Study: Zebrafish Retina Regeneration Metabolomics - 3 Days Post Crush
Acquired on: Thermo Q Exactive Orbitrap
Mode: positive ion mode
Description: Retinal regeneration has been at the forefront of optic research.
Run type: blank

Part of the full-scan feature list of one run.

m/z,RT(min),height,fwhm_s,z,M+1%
135.101,2.63,4.3e6,9,-,-
130.159,2.63,3.8e6,77,1,8
114.091,2.68,8.6e6,4,-,-
203.995,2.70,1.3e5,60,-,-
256.299,2.73,2.4e5,132,-,-
135.101,2.80,4.1e6,19,-,-
217.107,2.89,4.7e6,6,-,-
158.972,2.91,3.4e6,18,-,-
178.134,2.93,1.3e5,53,-,-
288.289,2.94,1.1e5,95,-,-
158.972,3.01,3.4e6,18,-,-
114.092,3.03,7.9e6,4,-,-
217.107,3.06,4.7e6,15,-,-
135.101,3.06,4.0e6,62,-,-
217.107,3.19,4.5e6,4,-,-
114.091,3.27,8.0e6,16,-,-
114.091,3.34,7.7e6,4,-,-
217.107,3.43,4.4e6,51,-,-
114.091,3.47,7.9e6,7,-,-
114.091,3.52,7.6e6,4,-,-
184.144,3.52,9.2e4,6,-,-
74.097,3.57,2.7e6,9,1,4
129.102,3.62,3.6e5,5,-,-
158.972,3.73,3.1e6,8,-,-
152.948,3.76,1.3e5,43,-,-
158.972,3.78,3.1e6,9,-,-
114.091,3.81,7.2e6,4,-,-
170.128,3.81,3.2e5,9,-,-
233.915,3.81,1.5e5,21,-,-
235.913,3.83,1.6e5,21,-,-
250.941,3.85,1.3e5,21,-,-
114.091,3.88,7.2e6,6,-,-
233.054,3.90,2.1e6,3,-,-
267.967,3.90,5.0e5,7,1,6
217.025,3.90,3.7e5,47,-,-
153.090,3.90,3.3e5,6,-,-
206.046,3.90,3.3e5,6,-,-
268.060,3.90,2.2e5,4,-,-
179.035,3.92,9.7e6,6,1,4
162.008,3.92,8.5e5,24,1,5
235.049,3.92,8.3e5,3,-,-
234.052,3.92,5.6e5,5,-,-
117.114,3.92,5.5e5,7,-,-
175.999,3.92,4.1e5,27,-,-
175.001,3.92,4.0e5,20,-,-
258.002,3.92,3.6e5,8,-,-
147.993,3.92,3.4e5,6,-,-
120.982,3.92,2.9e5,6,-,-
208.044,3.92,1.6e5,6,-,-
218.023,3.92,1.5e5,9,-,-
176.996,3.92,1.4e5,25,-,-
180.032,3.92,1.4e5,5,-,-
138.993,3.92,1.4e5,10,-,-
122.980,3.92,1.4e5,6,-,-
149.991,3.92,1.3e5,7,-,-
194.009,3.92,1.2e5,9,-,-
271.964,3.92,1.1e5,7,-,-
155.087,3.92,1.1e5,7,-,-
257.004,3.92,9.2e4,7,-,-
152.070,3.95,3.9e5,4,-,-
154.086,3.97,3.6e5,5,-,-
194.079,3.97,1.7e5,6,-,-
172.097,3.97,1.2e5,8,-,-
164.007,3.99,3.7e5,24,-,-
98.976,3.99,1.8e5,36,-,-
554.904,3.99,1.1e5,42,-,-
205.118,3.99,1.1e5,16,-,-
222.055,3.99,1.0e5,40,-,-
158.972,4.01,3.4e6,8,-,-
157.974,4.01,1.6e6,20,-,-
281.952,4.01,8.5e5,7,1,7
199.949,4.01,6.8e5,7,-,-
140.002,4.01,6.6e5,32,-,-
181.028,4.01,5.8e5,40,-,-
240.975,4.01,5.4e5,7,-,-
162.907,4.01,2.6e5,66,-,-
250.941,4.01,2.6e5,5,-,-
180.978,4.01,2.2e5,7,-,-
363.954,4.01,2.2e5,5,-,-
252.939,4.01,2.2e5,6,-,-
158.012,4.01,2.1e5,39,-,-
218.936,4.01,2.0e5,7,-,-
537.878,4.01,1.9e5,71,1,17
280.954,4.01,1.8e5,7,-,-
222.005,4.01,1.6e5,6,-,-
268.998,4.01,1.6e5,17,-,-
262.981,4.01,1.4e5,7,-,-
128.953,4.01,1.4e5,10,-,-
198.951,4.01,1.3e5,6,-,-
217.959,4.01,1.1e5,7,-,-
200.023,4.01,1.0e5,30,-,-
233.914,4.02,4.7e5,5,-,-
235.913,4.02,4.5e5,5,-,-
152.948,4.02,3.5e5,6,-,-
154.946,4.02,1.6e5,6,-,-
237.911,4.02,1.0e5,5,-,-
114.091,4.04,7.3e6,6,-,-
144.982,4.04,4.8e6,6,-,-
211.144,4.04,3.2e5,6,-,-
149.013,4.04,1.1e5,6,-,-
